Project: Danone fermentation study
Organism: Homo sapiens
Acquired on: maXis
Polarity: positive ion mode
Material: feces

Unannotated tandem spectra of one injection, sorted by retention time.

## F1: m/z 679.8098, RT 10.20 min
81.033 (3.6)
99.081 (2.9)
117.092 (2.9)
337.105 (42.1)
338.105 (11.1)
365.136 (100.0)
366.139 (22.2)
649.404 (3.1)
677.115 (3.5)
677.410 (17.0)

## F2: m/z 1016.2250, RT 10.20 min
87.044 (30.2)
233.168 (24.6)
291.219 (23.4)
930.619 (30.2)
995.182 (45.2)
996.200 (34.3)
1012.729 (25.4)
1013.753 (26.6)
1014.243 (22.6)
1016.233 (100.0)

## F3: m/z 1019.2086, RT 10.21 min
87.044 (6.8)
990.206 (5.3)
995.179 (9.0)
1015.207 (23.2)
1015.710 (28.5)
1016.218 (15.2)
1016.728 (19.9)
1017.262 (9.3)
1017.688 (85.3)
1019.202 (100.0)

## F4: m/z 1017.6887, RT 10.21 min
81.031 (8.4)
87.045 (13.7)
117.093 (7.3)
389.249 (5.9)
994.673 (5.9)
995.180 (10.7)
1013.771 (7.7)
1015.203 (36.1)
1015.712 (35.5)
1017.693 (100.0)

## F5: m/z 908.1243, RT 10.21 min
337.106 (6.2)
884.610 (7.0)
885.136 (9.7)
903.634 (9.6)
904.151 (8.2)
904.627 (15.1)
905.127 (23.6)
905.649 (19.1)
906.134 (13.1)
908.122 (100.0)

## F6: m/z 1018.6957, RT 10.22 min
87.043 (6.5)
475.290 (2.5)
994.659 (2.9)
995.180 (2.5)
995.679 (2.9)
1015.210 (25.1)
1015.710 (21.9)
1016.221 (25.0)
1016.734 (21.4)
1018.702 (100.0)

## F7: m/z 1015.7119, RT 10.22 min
87.044 (57.2)
117.098 (17.8)
175.131 (25.7)
505.343 (17.8)
679.465 (16.5)
994.694 (28.9)
995.196 (27.3)
995.695 (29.3)
1012.724 (34.9)
1015.706 (100.0)

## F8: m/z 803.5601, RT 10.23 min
87.041 (12.8)
800.554 (26.0)
800.626 (16.8)
800.883 (45.0)
801.048 (12.1)
801.221 (28.3)
801.578 (27.2)
801.637 (16.3)
801.899 (22.2)
803.553 (100.0)

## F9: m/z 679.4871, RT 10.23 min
81.033 (4.7)
87.044 (7.2)
117.090 (7.0)
337.105 (54.1)
338.110 (13.1)
365.138 (100.0)
366.140 (25.0)
367.146 (6.8)
631.401 (4.5)
677.406 (20.6)

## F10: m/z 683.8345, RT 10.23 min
81.031 (35.7)
87.044 (54.2)
117.092 (73.1)
175.135 (21.0)
247.832 (24.5)
337.106 (44.7)
365.139 (54.2)
366.140 (100.0)
409.279 (25.6)
447.291 (28.1)

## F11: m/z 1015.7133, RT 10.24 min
87.045 (43.2)
117.091 (25.7)
795.561 (14.1)
912.613 (14.4)
994.677 (24.9)
995.197 (30.9)
995.692 (19.4)
1012.164 (15.1)
1013.746 (18.9)
1015.717 (100.0)

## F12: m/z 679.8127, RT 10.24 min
117.090 (5.2)
175.133 (5.3)
186.124 (7.0)
337.106 (49.8)
338.109 (8.9)
365.138 (100.0)
366.139 (20.5)
551.328 (4.6)
663.451 (6.0)
677.418 (18.1)

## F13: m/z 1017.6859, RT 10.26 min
87.044 (16.4)
99.079 (4.5)
117.090 (5.2)
853.577 (4.4)
994.667 (4.4)
995.180 (5.1)
995.697 (5.7)
1015.198 (21.6)
1015.713 (24.4)
1017.683 (100.0)

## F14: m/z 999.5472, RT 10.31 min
337.104 (100.0)
338.110 (18.5)
339.108 (2.4)
685.435 (16.4)
686.438 (9.9)
687.436 (1.4)
995.669 (1.1)
996.679 (1.7)

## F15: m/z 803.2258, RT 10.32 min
87.043 (7.5)
117.089 (6.3)
215.144 (5.7)
737.493 (7.3)
784.202 (6.2)
800.550 (11.9)
800.889 (8.2)
801.232 (18.6)
801.560 (21.4)
803.217 (100.0)

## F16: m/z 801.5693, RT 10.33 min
81.031 (41.6)
99.078 (37.3)
159.138 (39.2)
215.151 (38.3)
305.877 (48.3)
313.201 (35.9)
331.235 (34.9)
438.291 (39.7)
799.573 (47.4)
801.577 (100.0)

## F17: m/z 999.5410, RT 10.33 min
337.104 (100.0)
338.107 (18.6)
339.112 (4.8)
685.436 (14.9)
686.434 (7.3)
687.448 (2.0)
995.757 (1.1)
996.649 (1.2)
999.538 (1.5)

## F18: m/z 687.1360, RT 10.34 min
87.045 (1.9)
117.091 (1.5)
175.133 (1.6)
244.170 (1.9)
438.289 (1.9)
679.471 (1.9)
685.145 (3.5)
685.320 (2.1)
685.437 (100.0)
687.138 (57.7)

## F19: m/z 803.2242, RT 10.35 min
87.043 (6.8)
99.082 (5.6)
487.326 (4.5)
496.319 (4.7)
800.561 (6.6)
800.896 (10.1)
801.227 (15.3)
801.468 (4.5)
801.590 (13.7)
803.221 (100.0)

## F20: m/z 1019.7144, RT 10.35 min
87.044 (5.0)
175.136 (6.2)
737.513 (4.9)
1015.712 (14.5)
1016.223 (25.2)
1016.730 (14.4)
1017.241 (13.8)
1017.684 (60.8)
1018.186 (55.6)
1019.713 (100.0)

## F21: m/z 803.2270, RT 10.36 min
81.032 (5.2)
87.045 (6.0)
117.092 (8.8)
215.151 (4.6)
554.379 (4.5)
800.550 (10.9)
800.917 (6.6)
801.236 (18.0)
801.578 (23.8)
803.224 (100.0)

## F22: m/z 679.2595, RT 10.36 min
337.105 (50.6)
338.115 (8.9)
365.137 (100.0)
366.141 (16.8)
495.269 (12.4)
551.328 (16.3)
607.396 (11.6)
663.461 (26.9)
664.464 (10.1)
677.409 (18.0)

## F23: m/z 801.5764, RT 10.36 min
117.090 (28.2)
389.265 (16.9)
447.294 (18.1)
467.307 (18.3)
563.371 (17.8)
679.447 (16.2)
795.877 (21.0)
799.633 (21.0)
799.922 (19.6)
801.571 (100.0)

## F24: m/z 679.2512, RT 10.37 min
117.093 (9.4)
337.103 (50.5)
365.137 (100.0)
366.141 (23.1)
495.266 (6.5)
551.334 (9.0)
607.391 (10.2)
663.458 (19.7)
664.451 (6.5)
677.410 (22.7)

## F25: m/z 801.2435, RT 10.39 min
87.044 (84.1)
99.080 (80.3)
117.092 (92.4)
389.259 (64.4)
525.346 (100.0)
680.478 (76.5)
795.555 (69.7)
799.237 (75.8)
799.511 (61.4)
799.584 (67.4)

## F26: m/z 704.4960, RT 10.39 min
87.043 (11.7)
117.088 (7.7)
274.189 (5.7)
325.216 (6.1)
365.136 (100.0)
366.138 (14.6)
383.149 (5.2)
687.109 (5.3)
702.996 (6.5)
704.487 (19.3)

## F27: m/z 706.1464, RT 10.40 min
117.090 (7.7)
365.136 (100.0)
366.142 (15.2)
686.811 (9.2)
687.141 (6.7)
687.474 (10.5)
703.818 (11.3)
704.153 (5.6)
704.475 (17.6)
706.145 (74.3)

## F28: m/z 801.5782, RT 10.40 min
81.032 (90.7)
117.092 (55.0)
186.126 (54.3)
389.243 (62.9)
447.294 (60.9)
496.334 (74.8)
525.355 (64.2)
554.367 (100.0)
799.232 (62.9)
799.909 (60.3)

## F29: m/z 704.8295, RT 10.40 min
87.042 (8.2)
175.137 (9.4)
244.169 (7.2)
337.106 (6.8)
365.087 (7.0)
365.137 (100.0)
366.135 (21.6)
687.142 (9.6)
702.505 (11.9)
704.824 (8.9)

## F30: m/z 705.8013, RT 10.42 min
87.044 (9.2)
175.128 (5.5)
306.209 (4.9)
337.105 (8.0)
365.135 (100.0)
366.136 (21.2)
702.491 (5.0)
703.825 (13.1)
704.155 (22.9)
705.807 (59.9)

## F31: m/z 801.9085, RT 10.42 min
115.077 (46.8)
117.093 (100.0)
175.132 (75.5)
186.126 (40.9)
215.150 (55.6)
306.206 (60.2)
325.222 (58.5)
364.250 (40.9)
679.470 (52.1)
737.492 (52.1)

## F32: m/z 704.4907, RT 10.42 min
87.045 (16.0)
117.095 (8.2)
186.123 (10.0)
258.166 (10.4)
365.135 (100.0)
366.144 (14.1)
679.464 (11.2)
702.502 (10.5)
702.554 (8.1)
702.841 (12.1)

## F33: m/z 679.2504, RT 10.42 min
337.103 (51.1)
338.109 (12.0)
365.136 (100.0)
366.139 (22.7)
439.203 (5.5)
495.267 (8.2)
551.330 (7.9)
607.397 (10.3)
663.456 (12.0)
677.412 (23.4)

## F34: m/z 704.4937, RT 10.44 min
87.044 (10.6)
117.092 (11.4)
157.121 (5.7)
203.129 (5.8)
226.949 (7.1)
365.137 (100.0)
366.142 (6.0)
701.423 (7.4)
701.985 (5.9)
704.492 (16.5)

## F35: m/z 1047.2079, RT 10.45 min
87.041 (13.2)
203.132 (6.3)
447.290 (4.0)
559.521 (4.5)
1023.706 (4.2)
1043.805 (4.4)
1044.225 (21.4)
1044.729 (27.6)
1045.228 (16.6)
1047.205 (100.0)

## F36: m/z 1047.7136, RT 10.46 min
87.044 (9.4)
1023.674 (4.5)
1023.714 (4.5)
1024.683 (5.2)
1025.206 (3.9)
1044.229 (29.3)
1044.733 (17.3)
1045.231 (25.0)
1045.733 (16.5)
1047.717 (100.0)

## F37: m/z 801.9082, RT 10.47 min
117.087 (34.1)
157.122 (32.5)
175.132 (31.4)
325.221 (25.0)
438.290 (51.4)
438.791 (25.3)
496.324 (32.8)
563.386 (24.7)
737.509 (36.0)
801.905 (100.0)

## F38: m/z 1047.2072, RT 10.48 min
87.044 (11.0)
117.093 (4.4)
1023.705 (6.6)
1024.215 (3.6)
1024.706 (5.5)
1043.766 (3.2)
1044.230 (15.8)
1044.726 (22.3)
1045.230 (14.3)
1047.206 (100.0)

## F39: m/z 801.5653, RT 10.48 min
87.043 (25.6)
99.080 (25.4)
117.094 (31.8)
186.126 (41.0)
389.249 (27.2)
496.332 (40.0)
525.361 (33.6)
795.552 (24.4)
799.617 (28.0)
801.571 (100.0)

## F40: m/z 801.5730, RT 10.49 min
99.080 (33.6)
467.306 (40.9)
505.333 (36.8)
583.399 (31.0)
612.406 (33.9)
621.407 (32.8)
737.496 (34.8)
795.533 (51.6)
796.549 (33.3)
801.565 (100.0)

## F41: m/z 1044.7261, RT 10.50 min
87.043 (72.8)
117.090 (20.3)
203.126 (25.5)
881.569 (16.6)
1023.699 (30.0)
1024.208 (34.1)
1024.715 (28.3)
1041.753 (17.2)
1042.264 (26.2)
1044.729 (100.0)

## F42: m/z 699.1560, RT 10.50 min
81.032 (52.4)
87.044 (95.6)
117.093 (51.7)
258.168 (60.2)
267.174 (31.7)
559.519 (100.0)
560.519 (79.7)
561.524 (32.1)
695.989 (47.6)
696.464 (57.7)

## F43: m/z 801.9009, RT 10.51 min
87.044 (42.6)
244.168 (28.3)
389.251 (26.6)
525.357 (29.1)
554.364 (25.1)
738.505 (23.3)
795.545 (31.1)
796.556 (33.3)
800.251 (32.6)
801.899 (100.0)

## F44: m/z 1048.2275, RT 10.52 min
87.044 (6.0)
1023.703 (7.4)
1024.189 (6.5)
1044.224 (8.9)
1044.720 (13.2)
1045.234 (20.8)
1045.751 (10.4)
1046.232 (8.0)
1046.706 (100.0)
1048.228 (88.3)

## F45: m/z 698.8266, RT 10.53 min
87.043 (52.5)
117.090 (79.0)
286.856 (54.1)
467.305 (59.1)
496.330 (54.1)
559.518 (100.0)
563.378 (53.0)
695.480 (86.2)
695.744 (77.3)
695.974 (89.5)

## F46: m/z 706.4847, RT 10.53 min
81.032 (4.6)
117.090 (4.8)
175.132 (3.5)
365.135 (20.9)
366.139 (6.9)
703.818 (4.6)
704.149 (7.2)
704.501 (9.2)
704.830 (7.8)
706.484 (100.0)

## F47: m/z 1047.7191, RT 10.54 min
87.044 (6.5)
371.244 (4.6)
1023.699 (4.4)
1024.205 (5.4)
1044.223 (11.4)
1044.734 (10.8)
1044.926 (3.1)
1045.231 (12.5)
1045.748 (14.6)
1047.726 (100.0)

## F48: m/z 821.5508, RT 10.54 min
115.073 (10.9)
802.893 (25.5)
803.221 (47.7)
803.573 (19.4)
803.887 (16.0)
818.249 (12.0)
818.589 (13.4)
819.588 (12.5)
819.888 (19.7)
821.554 (100.0)

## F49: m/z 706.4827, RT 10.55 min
81.031 (3.3)
87.043 (2.5)
117.092 (5.3)
175.131 (4.6)
365.135 (17.5)
366.139 (2.8)
704.145 (4.8)
704.496 (8.2)
704.836 (7.9)
706.483 (100.0)

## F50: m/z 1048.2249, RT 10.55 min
87.042 (5.0)
1023.699 (8.0)
1024.216 (8.8)
1044.218 (20.8)
1044.724 (10.7)
1045.231 (17.6)
1045.759 (13.0)
1046.243 (8.9)
1046.707 (64.6)
1048.224 (100.0)

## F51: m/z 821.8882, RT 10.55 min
88.046 (10.1)
337.099 (21.6)
803.237 (20.3)
803.557 (20.1)
818.586 (10.2)
818.613 (9.7)
819.896 (14.4)
820.236 (61.3)
820.372 (9.7)
821.882 (100.0)

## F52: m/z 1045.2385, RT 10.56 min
87.043 (40.5)
99.082 (27.3)
117.094 (40.1)
563.380 (23.1)
795.548 (24.0)
1023.708 (40.1)
1024.143 (30.2)
1024.696 (24.0)
1042.787 (24.0)
1045.252 (100.0)

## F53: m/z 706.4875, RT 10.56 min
87.043 (3.6)
117.090 (5.0)
186.124 (3.3)
365.136 (20.2)
366.138 (4.5)
467.311 (3.3)
704.142 (5.2)
704.498 (10.3)
704.832 (10.1)
706.484 (100.0)

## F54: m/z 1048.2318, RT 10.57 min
87.045 (4.1)
1044.223 (10.7)
1044.660 (4.2)
1044.720 (13.9)
1045.203 (5.6)
1045.260 (6.6)
1045.744 (14.6)
1046.257 (7.1)
1046.706 (50.1)
1048.230 (100.0)

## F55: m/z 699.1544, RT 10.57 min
81.032 (62.7)
87.045 (74.0)
99.081 (59.2)
117.091 (100.0)
215.142 (59.8)
247.828 (76.4)
267.178 (55.6)
273.183 (57.4)
286.859 (57.4)
695.986 (86.4)

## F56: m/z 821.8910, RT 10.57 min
296.186 (13.7)
786.003 (13.2)
802.887 (35.9)
803.219 (42.6)
803.554 (26.2)
818.907 (16.0)
819.587 (23.1)
819.907 (41.0)
820.236 (37.5)
821.884 (100.0)

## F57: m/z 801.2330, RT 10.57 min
117.092 (30.3)
175.130 (41.8)
186.125 (19.7)
215.146 (23.6)
380.243 (25.5)
621.421 (20.1)
737.498 (29.9)
795.552 (35.3)
799.593 (29.4)
801.233 (100.0)

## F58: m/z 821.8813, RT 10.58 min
87.045 (8.9)
233.175 (10.0)
802.891 (14.6)
803.217 (22.3)
803.564 (13.3)
803.893 (9.4)
818.618 (10.9)
819.895 (14.3)
820.245 (20.9)
821.884 (100.0)

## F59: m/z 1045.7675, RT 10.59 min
87.043 (27.3)
115.076 (26.4)
117.092 (45.4)
349.256 (25.0)
389.253 (29.6)
447.288 (25.5)
679.461 (28.2)
1024.207 (31.5)
1024.702 (26.9)
1044.217 (100.0)

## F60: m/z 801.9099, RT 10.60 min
99.081 (56.9)
117.091 (68.8)
157.125 (51.9)
389.253 (75.6)
525.349 (55.0)
525.861 (75.6)
612.411 (70.6)
621.406 (56.9)
737.488 (100.0)
795.898 (69.4)

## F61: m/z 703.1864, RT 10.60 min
157.121 (24.1)
175.135 (24.1)
186.122 (35.2)
215.146 (23.5)
247.830 (26.9)
325.215 (26.5)
365.136 (100.0)
679.456 (26.2)
699.466 (34.0)
699.975 (50.4)

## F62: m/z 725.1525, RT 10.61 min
337.105 (6.9)
685.437 (100.0)
686.436 (39.4)
687.449 (10.5)
706.151 (13.4)
706.486 (11.3)
706.819 (7.0)
721.500 (7.1)
723.598 (6.3)
725.158 (28.8)

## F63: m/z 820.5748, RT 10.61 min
87.042 (47.7)
303.356 (33.5)
802.883 (96.8)
803.557 (53.6)
806.216 (71.6)
816.559 (69.7)
817.068 (47.7)
817.576 (46.4)
818.639 (40.7)
820.566 (100.0)

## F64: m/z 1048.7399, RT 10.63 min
621.422 (5.8)
795.540 (4.7)
1044.229 (4.6)
1044.277 (4.4)
1045.250 (13.7)
1045.745 (13.3)
1046.257 (13.7)
1046.706 (24.3)
1047.208 (33.9)
1048.730 (100.0)

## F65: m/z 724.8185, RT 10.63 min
87.045 (15.2)
685.321 (8.0)
685.437 (100.0)
686.446 (55.9)
687.447 (10.5)
706.152 (16.0)
706.487 (22.2)
721.505 (13.7)
723.166 (9.1)
724.819 (54.8)

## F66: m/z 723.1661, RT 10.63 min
87.041 (23.6)
117.092 (11.7)
337.100 (16.0)
685.438 (100.0)
686.439 (29.5)
719.499 (16.9)
720.485 (13.1)
720.825 (10.1)
721.488 (17.2)
723.165 (18.5)

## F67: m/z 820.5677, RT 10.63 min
87.045 (82.4)
706.054 (42.9)
786.536 (46.2)
802.889 (100.0)
803.212 (42.0)
816.577 (60.5)
816.716 (52.1)
816.813 (39.5)
818.916 (57.2)
820.576 (84.1)

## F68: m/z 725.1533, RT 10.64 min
87.044 (7.9)
203.127 (8.0)
685.438 (100.0)
686.447 (35.8)
687.434 (10.7)
706.147 (21.9)
706.490 (15.0)
723.171 (11.1)
723.516 (16.5)
725.149 (70.4)

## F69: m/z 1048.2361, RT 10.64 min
99.077 (2.7)
337.107 (2.5)
969.665 (3.3)
1044.224 (4.0)
1045.245 (8.9)
1045.747 (5.4)
1046.256 (13.8)
1046.589 (3.3)
1046.715 (21.6)
1048.233 (100.0)

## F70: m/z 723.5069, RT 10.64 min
87.043 (12.4)
117.093 (13.7)
337.107 (8.2)
685.439 (100.0)
686.434 (29.8)
706.152 (8.0)
719.820 (6.2)
720.478 (10.0)
721.515 (20.8)
723.504 (18.9)

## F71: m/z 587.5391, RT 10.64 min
90.980 (100.0)
150.114 (57.3)
191.068 (39.0)
242.299 (79.2)
242.933 (46.3)
278.070 (43.9)
317.018 (46.3)
352.905 (51.2)
584.396 (47.5)
585.537 (67.0)

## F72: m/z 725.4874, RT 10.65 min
87.044 (11.1)
685.435 (90.6)
686.439 (32.5)
706.149 (13.1)
706.486 (22.9)
707.159 (12.2)
723.164 (29.8)
723.499 (26.0)
723.829 (14.0)
725.492 (100.0)

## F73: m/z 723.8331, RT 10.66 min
81.030 (10.5)
87.045 (7.5)
685.437 (100.0)
686.435 (28.4)
687.446 (14.1)
705.478 (7.6)
706.143 (14.9)
721.508 (19.8)
721.854 (7.5)
723.835 (25.5)

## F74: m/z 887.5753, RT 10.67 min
531.235 (11.7)
549.250 (9.8)
559.225 (14.5)
591.259 (51.5)
592.269 (11.9)
608.258 (13.5)
609.266 (42.2)
861.268 (12.7)
870.556 (10.4)
887.575 (100.0)

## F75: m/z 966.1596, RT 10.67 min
803.886 (15.0)
919.626 (16.4)
943.147 (18.9)
961.663 (20.6)
962.149 (13.8)
962.648 (38.4)
963.104 (13.0)
963.685 (18.7)
964.196 (25.1)
966.166 (100.0)

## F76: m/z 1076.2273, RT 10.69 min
87.044 (6.8)
145.091 (4.0)
364.715 (3.7)
1012.632 (3.9)
1053.198 (4.6)
1073.243 (8.9)
1073.657 (5.3)
1073.744 (28.3)
1074.248 (20.3)
1076.221 (100.0)

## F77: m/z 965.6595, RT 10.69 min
81.033 (19.1)
724.830 (16.9)
943.151 (18.2)
961.170 (24.1)
961.648 (20.4)
961.697 (35.4)
962.655 (22.6)
963.199 (33.2)
963.682 (37.6)
965.664 (100.0)

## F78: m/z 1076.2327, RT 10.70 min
87.045 (16.7)
117.091 (6.0)
337.109 (3.5)
547.976 (3.5)
852.823 (4.4)
1053.212 (5.6)
1073.247 (16.3)
1073.758 (29.0)
1074.260 (17.4)
1076.228 (100.0)

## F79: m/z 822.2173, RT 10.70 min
803.230 (14.6)
803.555 (21.3)
818.279 (18.2)
819.262 (13.4)
819.765 (14.8)
819.917 (45.1)
820.234 (33.6)
820.564 (68.0)
820.703 (12.6)
822.219 (100.0)

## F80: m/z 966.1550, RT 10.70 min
337.105 (18.2)
914.122 (21.1)
943.154 (16.1)
961.669 (24.0)
962.171 (16.5)
963.162 (26.0)
963.673 (30.2)
963.960 (16.5)
964.181 (37.2)
966.162 (100.0)

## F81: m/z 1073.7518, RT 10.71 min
81.031 (21.5)
81.053 (19.3)
87.044 (100.0)
206.141 (19.3)
707.458 (19.3)
943.349 (22.7)
1052.731 (19.9)
1053.724 (18.8)
1071.279 (39.2)
1073.741 (91.2)

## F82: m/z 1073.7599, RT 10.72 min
81.033 (20.4)
87.043 (58.7)
417.244 (21.6)
814.557 (22.2)
990.705 (22.2)
1053.720 (56.3)
1054.185 (23.4)
1070.250 (21.6)
1070.578 (22.2)
1073.751 (100.0)

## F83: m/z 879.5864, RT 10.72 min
87.047 (19.7)
217.102 (16.2)
803.561 (17.2)
821.873 (18.8)
844.046 (16.8)
864.248 (19.1)
876.681 (17.5)
876.951 (19.7)
877.947 (50.8)
879.597 (100.0)

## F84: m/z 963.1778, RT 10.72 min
157.117 (16.9)
226.948 (22.5)
888.107 (21.5)
959.637 (100.0)
960.135 (99.3)
960.661 (95.4)
961.141 (50.0)
961.182 (44.0)
961.666 (64.1)
963.174 (16.9)

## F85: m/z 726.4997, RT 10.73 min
87.045 (13.0)
685.438 (35.0)
686.435 (12.4)
723.160 (12.4)
723.502 (10.9)
723.834 (15.4)
724.172 (8.4)
724.511 (7.7)
724.815 (100.0)
726.504 (15.9)

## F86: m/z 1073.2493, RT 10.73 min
87.044 (59.9)
937.032 (19.3)
1052.732 (25.5)
1053.221 (34.9)
1053.726 (25.5)
1054.231 (24.5)
1069.648 (23.1)
1070.768 (31.1)
1071.276 (28.8)
1073.242 (100.0)

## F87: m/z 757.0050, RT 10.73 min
87.043 (31.0)
157.122 (35.6)
158.960 (33.3)
175.131 (57.5)
445.231 (35.0)
753.543 (46.0)
754.606 (46.0)
755.006 (34.5)
755.453 (35.6)
756.996 (100.0)

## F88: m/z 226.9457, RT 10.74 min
90.953 (7.5)
90.976 (100.0)
90.997 (8.6)
91.981 (11.5)
117.980 (8.6)
119.970 (8.0)
158.965 (70.8)
179.977 (6.2)
184.984 (9.9)
191.145 (6.4)

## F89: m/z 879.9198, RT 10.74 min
87.042 (15.3)
217.104 (14.2)
337.105 (11.8)
821.905 (22.4)
822.586 (12.0)
875.602 (11.4)
877.524 (11.0)
877.938 (20.2)
878.279 (28.8)
879.925 (100.0)

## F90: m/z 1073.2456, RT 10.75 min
87.040 (88.3)
203.130 (57.3)
316.204 (44.7)
613.529 (91.3)
1052.737 (39.8)
1053.214 (100.0)
1053.717 (66.0)
1070.735 (46.6)
1071.067 (49.5)
1071.267 (64.1)

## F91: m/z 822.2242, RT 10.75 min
87.043 (23.7)
203.122 (12.0)
787.531 (11.7)
802.891 (19.4)
803.229 (12.7)
819.605 (12.2)
819.914 (24.1)
820.240 (27.3)
820.570 (40.0)
822.221 (100.0)

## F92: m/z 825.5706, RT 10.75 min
803.239 (9.5)
803.557 (10.4)
821.556 (41.4)
821.889 (100.0)
821.983 (9.7)
822.228 (73.6)
822.564 (62.3)
822.893 (49.1)
823.228 (21.3)
823.550 (20.0)

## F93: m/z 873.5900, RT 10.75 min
87.045 (24.3)
203.127 (18.5)
559.504 (26.8)
850.091 (18.0)
870.607 (15.9)
871.102 (18.0)
871.609 (22.6)
871.652 (22.2)
871.734 (15.7)
873.582 (100.0)

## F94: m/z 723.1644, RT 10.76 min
87.044 (73.0)
117.090 (31.8)
175.134 (29.6)
200.124 (27.8)
287.183 (24.7)
685.437 (100.0)
686.434 (44.6)
720.502 (29.8)
721.520 (43.9)
723.164 (91.6)

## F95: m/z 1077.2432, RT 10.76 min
87.045 (18.0)
1052.696 (7.1)
1073.244 (10.8)
1073.749 (30.5)
1074.248 (12.2)
1074.614 (8.3)
1074.750 (8.7)
1075.605 (8.6)
1075.727 (100.0)
1077.247 (77.3)

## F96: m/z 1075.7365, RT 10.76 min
87.045 (9.3)
203.123 (5.2)
649.415 (5.4)
1053.222 (9.0)
1053.738 (4.4)
1072.788 (4.3)
1073.235 (11.9)
1073.752 (24.4)
1074.059 (4.7)
1075.727 (100.0)

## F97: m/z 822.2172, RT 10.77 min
87.046 (39.0)
337.099 (23.9)
679.450 (18.4)
791.544 (17.4)
802.891 (25.8)
803.227 (15.8)
818.922 (17.7)
819.904 (81.0)
820.234 (73.9)
820.571 (100.0)

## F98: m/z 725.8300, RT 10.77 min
87.044 (22.5)
117.090 (8.1)
203.130 (5.9)
685.432 (33.9)
686.440 (16.4)
723.163 (17.6)
723.499 (25.2)
723.831 (15.0)
724.174 (11.5)
725.831 (100.0)

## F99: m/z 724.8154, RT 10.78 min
87.043 (19.6)
117.092 (9.8)
200.123 (9.4)
337.106 (6.8)
363.915 (6.7)
685.437 (40.4)
686.440 (24.6)
721.508 (7.0)
723.167 (21.1)
724.820 (100.0)

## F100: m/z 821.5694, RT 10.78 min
87.044 (100.0)
117.088 (67.8)
200.132 (33.6)
802.898 (39.1)
803.223 (69.9)
818.564 (52.4)
819.098 (51.0)
819.577 (42.0)
819.886 (61.5)
819.930 (46.2)
